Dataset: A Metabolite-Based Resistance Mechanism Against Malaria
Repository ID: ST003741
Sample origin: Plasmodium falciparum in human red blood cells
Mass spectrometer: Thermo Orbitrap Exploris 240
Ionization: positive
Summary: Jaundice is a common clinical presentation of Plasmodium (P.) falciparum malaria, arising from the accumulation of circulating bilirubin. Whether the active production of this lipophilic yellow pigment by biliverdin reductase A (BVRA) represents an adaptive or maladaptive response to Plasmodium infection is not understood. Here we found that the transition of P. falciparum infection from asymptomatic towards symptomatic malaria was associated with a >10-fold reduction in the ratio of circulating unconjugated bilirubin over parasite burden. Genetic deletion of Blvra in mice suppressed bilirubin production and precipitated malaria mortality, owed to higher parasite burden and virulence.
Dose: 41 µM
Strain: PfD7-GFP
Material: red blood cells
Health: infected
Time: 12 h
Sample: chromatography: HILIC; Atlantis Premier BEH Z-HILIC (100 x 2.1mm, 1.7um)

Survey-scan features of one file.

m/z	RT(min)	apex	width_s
309.129	11.80	8.6e4	6
797.422	11.80	8.0e4	6
179.627	11.80	7.6e4	13
253.085	11.80	7.1e4	7
113.107	11.82	2.9e5	6
490.250	11.82	7.0e4	6
454.988	11.82	5.9e4	10
428.027	11.83	1.1e5	14
428.286	11.83	9.9e4	13
852.473	11.83	8.3e4	4
214.647	11.85	4.5e5	10
358.246	11.85	2.3e5	12
303.067	11.86	1.1e5	6
350.051	11.88	8.9e4	12
697.100	11.89	5.5e5	9
482.091	11.89	4.0e5	6
387.010	11.89	2.7e5	14
393.018	11.89	2.3e5	15
719.082	11.89	2.1e5	11
408.991	11.89	1.0e5	18
432.056	11.89	8.0e4	6
520.038	11.89	7.6e4	6
178.008	11.89	7.4e4	9
486.104	11.89	5.8e4	6
137.046	11.91	5.0e5	16
138.058	11.91	1.1e5	8
102.127	11.92	5.7e5	15
134.045	11.92	5.6e5	8
143.154	11.92	4.9e5	4
88.075	11.92	4.6e5	112
182.165	11.92	4.2e5	4
156.149	11.92	3.4e5	4
114.091	11.92	3.3e5	5
116.107	11.92	3.2e5	4
112.095	11.92	3.1e5	4
100.112	11.92	2.7e5	160
284.206	11.92	2.6e5	6
117.138	11.92	2.6e5	4
144.138	11.92	2.1e5	4
157.133	11.92	1.9e5	13
145.170	11.92	1.9e5	4
394.112	11.92	1.8e5	4
210.196	11.92	1.7e5	6
75.093	11.92	1.6e5	4
159.149	11.92	1.5e5	4
158.165	11.92	1.1e5	6
118.122	11.92	1.1e5	9
141.138	11.92	1.1e5	6
185.164	11.92	9.3e4	6
89.107	11.92	9.3e4	6
212.212	11.92	8.7e4	3
87.091	11.92	8.5e4	4
799.262	11.92	8.4e4	5
273.988	11.92	7.6e4	10
328.232	11.92	7.5e4	6
134.117	11.92	7.1e4	4
232.961	11.92	7.0e4	7
797.369	11.94	9.5e4	5
118.086	11.95	4.9e5	36
194.117	11.95	4.2e5	13
890.587	11.95	1.7e5	7
890.882	11.95	1.7e5	6
205.082	11.95	9.8e4	7
843.723	11.95	6.8e4	6
336.140	11.97	2.2e5	6
619.687	11.97	1.1e5	20
249.108	11.98	2.8e5	6
841.667	12.05	6.6e4	17
175.144	12.09	4.7e5	6
504.123	12.09	2.3e5	8
157.074	12.09	1.6e5	9
178.058	12.11	5.2e5	7
254.993	12.11	2.6e5	9
115.088	12.11	2.5e5	18
619.353	12.11	1.7e5	30
200.040	12.11	1.4e5	9
203.223	12.11	1.3e5	12
258.002	12.11	1.1e5	10
184.079	12.11	1.1e5	7
526.105	12.11	8.6e4	8
194.032	12.11	7.9e4	7
217.104	12.11	7.1e4	74
889.762	12.11	5.8e4	8
110.071	12.12	4.2e5	9
274.103	12.12	1.4e5	6
843.777	12.12	8.1e4	7
796.842	12.12	7.6e4	3
490.250	12.14	1.9e5	7
111.055	12.14	1.2e5	11
893.235	12.14	1.1e5	5
161.093	12.14	1.1e5	8
320.091	12.14	6.9e4	6
240.029	12.14	5.9e4	11
194.117	12.15	3.9e5	11
306.129	12.15	8.7e4	7
260.197	12.15	7.7e4	7
73.791	12.17	1.2e5	4
344.227	12.17	7.2e4	283
759.400	12.17	6.3e4	10
189.163	12.18	5.5e5	5
130.086	12.18	3.2e5	10
189.153	12.18	2.1e5	7
890.941	12.18	1.9e5	15
619.018	12.18	1.8e5	31
189.166	12.18	1.6e5	7
194.117	12.20	3.5e5	15
69.045	12.20	7.3e4	278
84.081	12.20	6.8e4	13
852.640	12.21	6.0e4	17
73.791	12.23	4.9e5	4
574.094	12.23	2.3e5	9
797.317	12.23	1.7e5	10
796.842	12.23	1.7e5	11
843.497	12.23	6.4e4	13
892.999	12.23	6.1e4	6
842.498	12.24	6.7e4	13
841.111	12.26	3.1e5	4
841.556	12.26	2.2e5	7
664.145	12.26	1.5e5	10
799.211	12.26	1.0e5	15
840.498	12.26	9.9e4	9
891.762	12.26	8.7e4	12
840.331	12.26	6.8e4	15
890.823	12.28	3.7e5	11
890.882	12.28	2.4e5	16
383.149	12.28	1.8e5	7
796.895	12.28	1.4e5	12
799.422	12.28	8.1e4	19
156.081	12.28	7.7e4	9
301.152	12.28	7.7e4	4
889.762	12.28	6.5e4	8
893.175	12.28	6.2e4	6
797.211	12.29	2.3e5	7
797.000	12.29	2.1e5	9
891.000	12.29	2.0e5	13
300.201	12.29	1.2e5	221
425.196	12.29	1.0e5	8
172.071	12.29	9.7e4	9
759.199	12.29	7.5e4	9
840.275	12.29	7.3e4	16
438.378	12.29	6.9e4	148
842.831	12.29	6.9e4	12
844.439	12.29	6.8e4	12
166.030	12.29	6.4e4	6
424.363	12.29	6.3e4	130
797.106	12.31	4.3e5	6
170.117	12.31	2.0e5	6
797.158	12.31	2.0e5	11
375.198	12.31	1.9e5	7
891.059	12.31	1.4e5	11
657.372	12.31	1.4e5	14
841.054	12.31	1.4e5	5
156.079	12.31	1.3e5	6
188.128	12.31	1.2e5	9
256.175	12.31	1.2e5	339
799.052	12.31	1.1e5	7
799.264	12.31	1.1e5	13
890.410	12.31	1.1e5	3
665.133	12.31	1.0e5	6
147.076	12.31	1.0e5	7
852.139	12.31	9.8e4	17
168.069	12.31	9.5e4	9
287.080	12.31	9.2e4	47
148.060	12.31	8.1e4	8
309.227	12.31	7.8e4	20
878.228	12.31	7.7e4	7
889.821	12.31	7.0e4	19
887.939	12.31	6.7e4	6
239.106	12.32	4.7e5	6
73.902	12.32	3.6e5	6
335.063	12.32	3.6e5	6
757.201	12.32	3.0e5	6
228.195	12.32	2.8e5	8
890.529	12.32	2.4e5	13
292.058	12.32	2.2e5	6
683.088	12.32	1.7e5	8
333.063	12.32	1.5e5	5
656.882	12.32	1.2e5	10
878.340	12.32	1.1e5	8
799.369	12.32	1.0e5	13
542.067	12.32	1.0e5	5
851.971	12.32	8.5e4	14
757.451	12.32	8.4e4	5
276.195	12.32	8.2e4	6
878.172	12.32	7.5e4	11
843.666	12.32	6.9e4	28
244.190	12.32	6.3e4	6
690.570	12.32	6.3e4	7
796.788	12.32	6.0e4	9
857.367	12.32	5.9e4	15
692.075	12.32	5.9e4	5
841.333	12.34	4.3e5	9
841.445	12.34	4.3e5	8
586.337	12.34	4.0e5	13
306.129	12.34	3.9e5	6
797.053	12.34	2.9e5	9
841.501	12.34	2.8e5	10
890.588	12.34	2.2e5	11
702.072	12.34	2.0e5	11
757.351	12.34	1.4e5	8
757.401	12.34	1.4e5	6
721.239	12.34	1.2e5	7
184.073	12.34	1.1e5	7
757.101	12.34	1.0e5	6
843.835	12.34	8.7e4	13
841.723	12.34	8.0e4	14
779.517	12.34	7.9e4	6
198.089	12.34	7.0e4	6
482.404	12.34	6.5e4	136
720.035	12.34	6.5e4	14
186.221	12.34	6.5e4	52
841.611	12.35	1.5e5	22
136.062	12.35	1.4e5	92
757.301	12.35	1.2e5	7
757.150	12.35	1.0e5	17
247.093	12.35	9.7e4	7
764.039	12.35	8.4e4	9
763.032	12.35	7.7e4	13
759.551	12.35	7.1e4	8
273.138	12.35	6.8e4	13
840.444	12.35	6.7e4	18
104.070	12.35	6.1e4	280
843.890	12.35	6.0e4	11
605.326	12.35	6.0e4	12
890.470	12.37	1.4e5	7
843.722	12.37	1.2e5	17
891.177	12.37	1.2e5	6
759.351	12.37	9.2e4	9
124.052	12.37	8.8e4	9
205.082	12.37	6.7e4	5
841.166	12.38	4.1e5	8
205.154	12.38	1.9e5	8
253.081	12.38	1.3e5	9
757.502	12.38	1.2e5	6
522.202	12.38	1.1e5	8
708.079	12.38	9.1e4	19
298.150	12.38	6.0e4	11
263.052	12.40	1.1e5	14
234.087	12.40	8.9e4	11
797.264	12.43	1.9e5	12
123.058	12.43	6.6e4	12
194.117	12.45	4.2e5	12
278.080	12.45	4.1e5	7
799.316	12.45	9.5e4	6
840.499	12.45	6.3e4	6
757.250	12.46	1.5e5	6
621.855	12.46	6.9e4	14
843.555	12.46	6.3e4	10
371.036	12.48	7.5e4	25
274.103	12.58	1.4e5	7
191.066	12.60	9.5e4	13
276.119	12.68	5.0e5	7
298.101	12.69	7.2e4	7
190.979	12.69	6.9e4	129
799.052	12.71	6.8e4	7
841.612	12.72	2.0e5	17
114.055	12.74	1.2e5	82
892.057	12.74	6.4e4	4
194.117	12.75	3.3e5	7
840.443	12.75	7.4e4	11
846.830	12.77	8.5e4	4
171.149	12.79	2.8e5	544
213.090	12.79	1.4e5	8
240.180	12.79	1.4e5	41
243.157	12.79	1.3e5	10
167.012	12.80	4.1e5	335
893.234	12.80	5.9e4	7
74.095	12.83	7.7e4	18
263.087	12.83	6.0e4	9
757.402	12.85	1.1e5	16
103.123	12.85	8.1e4	45
799.422	12.85	6.9e4	15
843.443	12.85	6.5e4	17
843.388	12.86	8.7e4	9
889.763	12.88	7.3e4	10
244.165	12.89	2.5e5	7
219.134	12.89	8.4e4	6
843.945	12.89	6.0e4	8
757.351	12.91	1.5e5	5
893.294	12.91	9.2e4	14
203.223	12.92	1.7e5	6
893.115	12.92	1.1e5	11
797.422	12.92	9.3e4	6
263.082	12.92	7.8e4	5
797.053	12.94	4.1e5	15
842.334	12.94	7.1e4	5
799.264	12.96	1.4e5	14
890.411	12.96	1.2e5	16
840.332	12.96	1.2e5	13
841.779	12.96	7.6e4	16
614.346	12.97	1.3e5	25
891.175	12.97	1.2e5	4
759.451	12.97	7.6e4	5
757.551	12.97	6.3e4	7
890.647	12.99	4.2e5	19
305.303	12.99	1.8e5	360
298.096	12.99	1.2e5	9
757.101	12.99	9.2e4	14
891.468	12.99	6.7e4	7
840.610	12.99	6.5e4	21
250.093	12.99	6.1e4	6
794.576	12.99	6.1e4	6
890.706	13.00	4.1e5	22
495.101	13.00	2.3e5	6
615.015	13.00	1.1e5	23
852.472	13.00	1.1e5	12
374.301	13.00	1.1e5	31
893.056	13.00	8.2e4	7
260.053	13.00	7.7e4	6
221.076	13.00	6.6e4	6
70.065	13.02	1.6e5	6
344.065	13.02	1.1e5	7
796.157	13.02	8.4e4	12
721.336	13.02	6.1e4	9
194.117	13.03	4.1e5	12
852.305	13.03	1.0e5	20
896.348	13.03	8.1e4	4
890.352	13.03	6.5e4	19
839.226	13.03	5.9e4	7
841.054	13.05	2.4e5	14
647.230	13.05	1.7e5	6
840.999	13.05	1.2e5	10
759.501	13.05	1.1e5	6
175.113	13.06	5.4e5	8
175.111	13.06	2.6e5	4
841.612	13.06	1.9e5	12
797.370	13.06	1.7e5	10
799.421	13.06	1.4e5	7
891.237	13.06	1.2e5	8
896.468	13.06	1.0e5	10
371.212	13.06	8.5e4	7
409.019	13.06	6.0e4	10
797.264	13.08	5.6e5	4
157.108	13.08	2.4e5	6
799.213	13.08	2.1e5	6
447.207	13.08	2.1e5	7
857.268	13.08	1.4e5	7
843.668	13.08	1.4e5	6
213.074	13.08	1.4e5	10
292.197	13.08	1.3e5	5
842.778	13.08	1.3e5	6
893.175	13.08	1.3e5	9
261.130	13.08	1.1e5	9
837.107	13.08	9.7e4	7
621.318	13.08	9.2e4	4
840.277	13.08	8.1e4	11
852.640	13.08	7.7e4	8
273.138	13.08	6.9e4	43
416.213	13.08	6.6e4	15
98.060	13.08	6.3e4	45
844.383	13.08	6.1e4	12
130.097	13.09	5.2e5	7
890.823	13.09	4.9e5	11
197.101	13.09	4.5e5	10
180.135	13.09	4.4e5	6
891.000	13.09	4.0e5	7
841.111	13.09	3.7e5	5
721.144	13.09	1.7e5	5
182.136	13.09	1.7e5	6
799.317	13.09	1.6e5	8
797.475	13.09	1.6e5	4
840.498	13.09	1.6e5	7
567.165	13.09	1.5e5	7
799.369	13.09	1.5e5	10
355.250	13.09	1.3e5	6
246.181	13.09	1.2e5	8
840.444	13.09	1.1e5	9
857.368	13.09	9.0e4	8
469.189	13.09	8.9e4	7
251.185	13.09	8.3e4	185
802.524	13.09	7.9e4	6
893.000	13.09	7.9e4	9
838.995	13.09	7.3e4	7
889.822	13.09	6.9e4	10
329.015	13.09	6.8e4	6
887.057	13.09	6.5e4	8
719.295	13.09	6.2e4	4
70.065	13.11	3.2e5	7
757.351	13.11	2.5e5	7
841.666	13.11	1.9e5	12
843.610	13.11	1.7e5	7
891.118	13.11	1.7e5	9
375.223	13.11	1.7e5	7
891.059	13.11	1.4e5	20
112.087	13.11	1.3e5	10
759.552	13.11	1.2e5	4
797.527	13.11	1.1e5	7
893.235	13.11	1.1e5	7
851.971	13.11	1.1e5	11
888.288	13.11	1.1e5	7
358.184	13.11	1.0e5	7
857.168	13.11	8.6e4	10
891.646	13.11	8.5e4	5
799.105	13.11	8.0e4	16
837.945	13.11	7.7e4	10
311.051	13.11	7.7e4	9
523.165	13.11	5.8e4	8
890.882	13.12	4.1e5	5
295.077	13.12	3.1e5	11
797.317	13.12	1.8e5	21
